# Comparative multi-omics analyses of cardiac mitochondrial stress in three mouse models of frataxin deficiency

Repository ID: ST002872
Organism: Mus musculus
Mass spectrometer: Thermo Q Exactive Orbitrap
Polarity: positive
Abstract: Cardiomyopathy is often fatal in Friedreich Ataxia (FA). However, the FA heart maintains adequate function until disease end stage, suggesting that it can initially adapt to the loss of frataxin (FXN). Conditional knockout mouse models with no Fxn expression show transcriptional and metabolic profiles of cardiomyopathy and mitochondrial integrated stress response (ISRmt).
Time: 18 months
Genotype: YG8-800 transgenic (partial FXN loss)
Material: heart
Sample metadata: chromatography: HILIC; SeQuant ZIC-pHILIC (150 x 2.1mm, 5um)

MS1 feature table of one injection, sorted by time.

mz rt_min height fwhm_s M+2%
187.037 18.57 1.0e5 22 -
389.345 18.57 8.8e4 138 -
392.287 18.57 8.6e4 66 -
275.978 18.57 7.2e4 25 -
374.903 18.57 6.3e4 16 -
240.011 18.57 5.8e4 26 -
298.944 18.57 5.8e4 19 -
216.011 18.57 5.8e4 23 -
351.937 18.57 5.8e4 16 -
227.925 18.57 5.4e4 21 -
262.907 18.57 5.4e4 16 -
454.869 18.57 5.1e4 16 -
187.029 18.57 4.9e4 14 -
233.967 18.57 4.4e4 18 -
375.937 18.57 4.4e4 18 -
273.960 18.57 3.6e4 18 -
293.988 18.57 3.5e4 22 -
346.982 18.57 3.4e4 19 -
297.960 18.57 3.4e4 16 -
274.944 18.57 3.3e4 18 -
215.016 18.57 3.3e4 16 -
185.050 18.57 3.2e4 22 -
250.994 18.57 3.0e4 21 -
296.926 18.57 3.0e4 15 -
220.967 18.57 2.9e4 19 -
274.994 18.57 2.6e4 21 -
139.075 18.57 2.5e4 34 -
352.921 18.57 2.5e4 16 -
154.060 18.64 8.7e4 8 -
233.915 18.66 9.0e4 6 -
235.913 18.66 8.7e4 6 -
187.004 18.66 6.7e4 6 -
202.004 18.66 4.7e4 5 -
188.092 18.66 2.7e4 9 -
202.108 18.66 2.6e4 6 -
195.005 18.68 1.1e5 10 -
216.019 18.68 4.3e4 5 -
217.107 18.68 3.0e4 429 -
232.119 18.68 2.5e4 6 -
113.964 18.70 1.7e5 11 -
214.987 18.70 1.5e5 15 -
154.990 18.70 1.0e5 10 -
153.979 18.70 9.8e4 13 -
199.975 18.70 7.9e4 10 -
267.172 18.70 5.5e4 25 -
215.011 18.70 4.6e4 6 -
146.961 18.70 4.0e4 9 -
87.044 18.70 2.5e4 23 -
173.985 18.74 3.3e5 11 -
139.112 18.77 3.1e4 32 -
143.044 18.79 7.7e4 25 -
81.045 18.83 1.5e5 24 -
171.087 18.85 4.0e5 26 -
132.065 18.85 3.8e5 26 -
182.092 18.85 3.6e5 27 -
171.076 18.85 3.3e5 25 -
139.098 18.85 3.2e5 27 -
142.097 18.85 3.1e5 31 -
148.060 18.85 2.9e5 26 -
197.103 18.85 2.6e5 27 -
150.066 18.85 2.5e5 33 -
184.072 18.85 2.5e5 26 -
169.108 18.85 2.4e5 27 -
173.092 18.85 1.7e5 26 -
200.103 18.85 1.5e5 33 -
187.082 18.85 1.5e5 25 -
159.087 18.85 1.5e5 25 -
184.108 18.85 1.5e5 33 -
225.098 18.85 1.4e5 26 -
194.092 18.85 1.4e5 33 -
207.088 18.85 1.3e5 33 -
212.102 18.85 1.3e5 26 -
164.043 18.85 1.2e5 25 -
190.082 18.85 1.2e5 25 -
162.087 18.85 1.2e5 26 -
188.066 18.85 1.2e5 26 -
221.103 18.85 1.1e5 29 -
185.067 18.85 1.0e5 25 -
169.061 18.85 1.0e5 21 -
215.114 18.85 1.0e5 25 -
189.087 18.85 1.0e5 26 -
176.066 18.85 1.0e5 24 -
216.098 18.85 9.5e4 26 -
154.047 18.85 9.3e4 16 -
204.098 18.85 8.9e4 24 -
227.114 18.85 8.8e4 26 -
239.114 18.85 8.5e4 27 -
157.108 18.85 8.3e4 21 -
173.067 18.85 8.2e4 25 -
208.069 18.85 8.1e4 25 -
206.053 18.85 7.8e4 31 -
201.087 18.85 7.3e4 28 -
193.072 18.85 6.9e4 26 -
156.113 18.85 6.7e4 25 -
252.109 18.85 6.6e4 22 -
120.056 18.85 6.2e4 29 -
191.066 18.85 6.2e4 13 -
152.093 18.85 6.1e4 29 -
243.108 18.85 6.1e4 25 -
190.058 18.85 6.0e4 25 -
168.038 18.85 6.0e4 31 -
167.056 18.85 5.9e4 24 -
215.077 18.85 5.9e4 28 -
236.064 18.85 5.8e4 24 -
149.071 18.85 5.7e4 33 -
184.083 18.85 5.5e4 16 -
191.053 18.85 5.3e4 15 -
174.051 18.85 5.2e4 16 -
151.048 18.85 4.6e4 33 -
248.114 18.85 4.4e4 15 -
177.007 18.85 4.0e4 8 -
118.061 18.87 4.2e5 26 -
89.071 18.87 4.2e5 22 -
103.086 18.87 4.1e5 22 -
118.050 18.87 4.0e5 26 -
112.050 18.87 3.8e5 26 -
100.039 18.87 3.8e5 33 -
157.061 18.87 3.7e5 26 -
159.970 18.87 3.6e5 14 -
175.001 18.87 3.4e5 16 -
175.985 18.87 3.4e5 16 -
115.086 18.87 3.3e5 26 -
174.087 18.87 3.2e5 25 -
130.097 18.87 3.2e5 31 -
84.044 18.87 2.8e5 22 -
145.097 18.87 2.7e5 30 -
154.072 18.87 2.7e5 25 -
213.098 18.87 2.6e5 33 -
87.092 18.87 2.6e5 8 -
198.087 18.87 2.5e5 27 -
146.092 18.87 2.4e5 26 -
126.102 18.87 2.3e5 27 -
139.048 18.87 2.2e5 26 -
284.099 18.87 2.2e5 21 -
200.023 18.87 2.1e5 23 -
115.964 18.87 2.1e5 15 -
142.035 18.87 2.0e5 35 -
158.012 18.87 2.0e5 28 -
167.042 18.87 1.9e5 25 -
128.118 18.87 1.9e5 26 -
155.042 18.87 1.8e5 25 -
129.077 18.87 1.8e5 25 -
156.990 18.87 1.6e5 19 -
157.097 18.87 1.6e5 33 -
176.997 18.87 1.5e5 11 -
137.059 18.87 1.5e5 26 -
127.048 18.87 1.5e5 34 -
188.103 18.87 1.4e5 26 -
98.975 18.87 1.4e5 23 -
139.988 18.87 1.4e5 18 -
119.045 18.87 1.3e5 21 -
161.092 18.87 1.3e5 27 -
177.981 18.87 1.3e5 18 -
178.058 18.87 1.3e5 31 -
88.050 18.87 1.3e5 22 -
181.083 18.87 1.3e5 26 -
140.032 18.87 1.2e5 19 -
148.072 18.87 1.2e5 25 -
172.988 18.87 1.2e5 23 -
104.034 18.87 1.2e5 15 -
197.053 18.87 1.1e5 20 -
184.045 18.87 1.1e5 18 -
125.084 18.87 1.0e5 13 -
202.994 18.87 1.0e5 16 -
100.087 18.87 1.0e5 22 -
170.056 18.87 9.9e4 25 -
145.072 18.87 9.7e4 25 -
135.067 18.87 9.7e4 33 -
125.034 18.87 9.6e4 27 -
212.114 18.87 9.1e4 30 -
201.976 18.87 9.1e4 13 -
158.996 18.87 9.1e4 20 -
177.087 18.87 8.7e4 21 -
143.056 18.87 8.6e4 25 -
152.057 18.87 8.3e4 26 -
117.959 18.87 7.8e4 13 -
217.011 18.87 6.7e4 16 -
111.066 18.87 6.7e4 31 -
135.076 18.87 6.6e4 20 -
199.999 18.87 6.4e4 20 -
182.067 18.87 6.4e4 30 -
190.072 18.87 6.3e4 33 -
175.082 18.87 6.3e4 24 -
224.064 18.87 6.2e4 18 -
144.113 18.87 6.1e4 30 -
133.974 18.87 6.0e4 20 -
96.044 18.87 5.9e4 33 -
92.070 18.87 5.9e4 33 -
141.983 18.87 5.4e4 15 -
281.099 18.87 5.3e4 26 -
135.053 18.87 5.2e4 5 -
73.040 18.87 5.1e4 30 -
104.107 18.87 5.1e4 9 -
151.024 18.87 4.8e4 28 -
152.043 18.87 4.7e4 30 -
123.066 18.89 2.2e5 26 -
181.072 18.89 2.2e5 33 -
209.103 18.89 1.9e5 33 -
180.077 18.89 1.9e5 31 -
137.071 18.89 1.7e5 33 -
